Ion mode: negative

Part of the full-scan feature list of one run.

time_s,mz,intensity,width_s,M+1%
313,134.991,1.6e1,4,-
313,609.141,6.1e0,3,-
313,113.027,5.1e0,3,-
313,206.974,1.6e1,4,-
313,115.920,1.0e1,3,-
314,137.010,4.1e1,5,-
314,173.875,6.1e0,4,-
314,679.158,2.4e1,3,-
315,178.066,8.1e0,4,-
316,115.926,1.5e1,3,-
316,807.320,2.0e1,6,-
317,577.009,3.7e1,6,-
317,414.093,2.4e1,6,-
317,970.253,1.5e1,3,-
317,183.021,1.5e1,4,-
317,535.308,1.2e1,4,-
317,725.141,1.0e1,4,-
317,533.028,4.1e1,4,-
317,515.017,3.0e1,4,-
317,532.076,2.9e1,6,-
317,385.152,2.9e1,4,-
317,518.018,2.4e1,4,-
317,504.069,2.4e1,5,-
317,119.051,8.1e0,6,-
317,725.097,6.7e0,5,-
317,971.344,6.1e0,4,-
318,790.263,1.6e1,4,-
319,102.954,1.2e1,4,-
319,708.092,6.1e0,6,-
320,732.062,9.1e0,5,-
320,582.078,1.7e1,3,-
320,797.305,1.4e1,5,-
320,535.137,1.3e1,6,-
321,777.320,3.3e1,4,-
321,759.263,3.7e1,13,-
321,558.231,2.8e1,5,-
321,761.273,1.5e1,9,-
321,876.254,6.6e0,5,-
321,114.933,5.1e0,4,-
322,178.981,9.1e0,5,-
322,704.275,2.4e1,4,-
322,506.095,9.1e0,7,-
323,760.266,1.4e1,7,-
323,762.298,9.1e0,3,-
323,704.259,2.6e1,6,-
323,102.951,1.9e1,4,-
323,428.108,1.4e1,3,-
323,125.873,8.1e0,6,-
323,101.940,5.1e0,9,-
324,135.119,8.1e0,6,-
324,757.231,2.5e1,5,-
324,206.977,1.6e1,4,-
324,800.229,1.0e1,4,-
325,708.120,3.0e1,5,-
325,717.097,2.7e1,5,-
325,680.178,7.0e0,4,-
325,680.084,5.1e0,6,-
326,623.171,1.8e1,5,-
326,535.310,2.5e1,3,-
326,734.100,2.3e1,4,-
326,590.171,2.2e1,5,-
326,134.986,1.2e1,6,-
326,614.161,1.1e1,6,-
326,795.273,1.0e1,4,-
326,955.317,7.1e0,9,-
327,573.167,3.2e1,7,-
327,102.954,2.1e1,3,-
327,743.064,9.1e0,4,-
327,810.022,7.1e0,5,-
327,137.009,4.3e1,21,-
327,875.281,1.6e1,6,-
327,929.229,5.8e0,5,-
328,733.105,1.6e1,5,-
328,103.923,1.4e1,18,-
328,265.068,6.1e0,5,-
328,162.983,1.2e1,9,-
328,117.926,8.1e0,9,-
329,681.372,3.2e1,6,-
329,179.105,9.1e0,3,-
329,118.993,7.1e0,3,-
329,740.070,5.1e0,5,-
330,100.933,1.1e1,4,-
331,493.105,4.1e0,6,-
331,478.096,2.9e1,3,-
331,187.102,9.1e0,3,-
331,1101.422,3.0e0,5,-
332,535.319,2.8e1,7,-
332,621.339,5.1e0,3,-
332,464.084,4.1e0,3,-
332,587.170,3.0e0,5,-
332,235.930,3.0e0,2,-
333,114.933,4.1e0,8,-
333,509.098,4.0e1,4,-
333,757.233,3.4e1,4,-
334,535.311,2.8e1,3,-
334,510.104,2.4e1,2,-
334,758.253,1.8e1,6,-
334,134.990,1.1e1,3,-
335,102.950,2.3e1,11,-
335,103.922,1.5e1,3,-
335,577.156,1.3e1,4,-
335,162.981,9.1e0,5,-
335,115.921,1.8e1,12,-
336,731.095,9.1e0,4,-
336,123.902,5.1e0,6,-
337,125.874,1.0e1,7,-
337,462.100,7.1e0,3,-
338,523.351,2.9e1,7,-
338,821.311,7.1e0,3,-
338,114.937,6.1e0,3,-
338,141.874,3.0e0,4,-
339,103.919,1.1e1,5,-
339,101.941,7.7e0,5,-
339,127.870,6.1e0,4,-
339,156.899,4.1e0,6,-
339,229.015,4.1e0,5,-
339,895.275,3.0e0,3,-
340,181.124,1.9e1,4,-
340,173.874,7.9e0,7,-
340,601.116,5.2e0,5,-
340,820.305,4.1e0,4,-
341,207.108,1.1e1,3,-
341,146.940,1.1e1,8,-
341,112.986,9.1e0,8,-
342,522.346,1.1e1,3,-
342,117.926,1.0e1,5,-
342,118.994,9.1e0,9,-
342,429.808,3.0e0,4,-
342,183.016,1.5e1,11,-
343,776.332,2.6e1,6,-
343,510.114,1.4e1,4,-
343,723.367,4.1e0,6,-
343,762.048,1.1e1,5,-
344,492.111,4.4e1,5,-
344,521.339,3.1e1,4,-
344,1237.294,1.2e1,6,-
344,162.985,9.1e0,4,-
344,579.337,5.1e0,6,-
345,427.173,2.1e1,7,-
345,179.113,6.1e0,4,-
345,611.127,5.1e0,12,-
345,677.143,4.1e1,6,-
345,679.151,1.6e1,6,-
345,555.130,5.1e0,3,-
346,708.118,2.0e1,7,-
346,808.035,1.9e1,4,-
346,732.101,1.5e1,6,-
346,639.170,1.3e1,4,-
346,205.052,9.3e0,5,-
346,218.859,5.1e0,5,-
346,596.188,4.1e0,4,-
346,224.066,1.2e1,3,-
346,567.192,8.3e0,4,-
347,727.081,1.1e1,5,-
347,137.011,3.8e1,5,-
347,183.020,1.7e1,5,-
347,134.987,1.4e1,5,-
347,845.283,5.1e0,5,-
348,162.989,9.1e0,4,-
348,780.308,9.1e0,5,-
348,840.324,5.1e0,9,-
349,178.981,1.2e1,5,-
349,117.928,1.6e1,3,-
350,577.160,9.1e0,3,-
350,561.324,6.1e0,3,-
351,563.024,1.0e1,4,-
351,683.222,6.3e0,4,-
351,467.107,5.5e0,4,-
352,760.263,4.1e0,4,-
352,519.322,3.5e1,3,-
352,959.289,1.7e1,4,-
352,517.132,5.3e0,5,-
353,206.971,2.1e1,7,-
353,543.167,1.2e1,5,-
353,101.948,4.1e0,7,-
354,146.941,1.3e1,13,-
354,127.873,7.1e0,3,-
354,103.922,1.4e1,15,-
354,565.320,5.5e0,3,-
355,206.977,2.1e1,4,-
355,100.933,1.4e1,7,-
355,563.316,5.1e0,3,-
355,134.987,1.3e1,4,-
355,577.318,9.1e0,2,-
356,162.908,4.1e0,6,-
356,757.223,9.1e0,6,-
357,178.982,1.1e1,7,-
357,959.295,3.7e1,6,-
357,183.016,1.7e1,15,-
357,554.045,1.6e1,6,-
357,883.333,7.1e0,4,-
357,145.929,7.1e0,11,-
357,779.255,5.1e0,3,-
358,117.930,1.2e1,7,-
358,522.368,8.2e0,4,-
358,618.017,1.1e1,5,-
359,873.292,1.9e1,4,-
359,1006.146,4.3e1,5,-
359,532.031,3.3e1,6,-
359,571.039,2.6e1,4,-
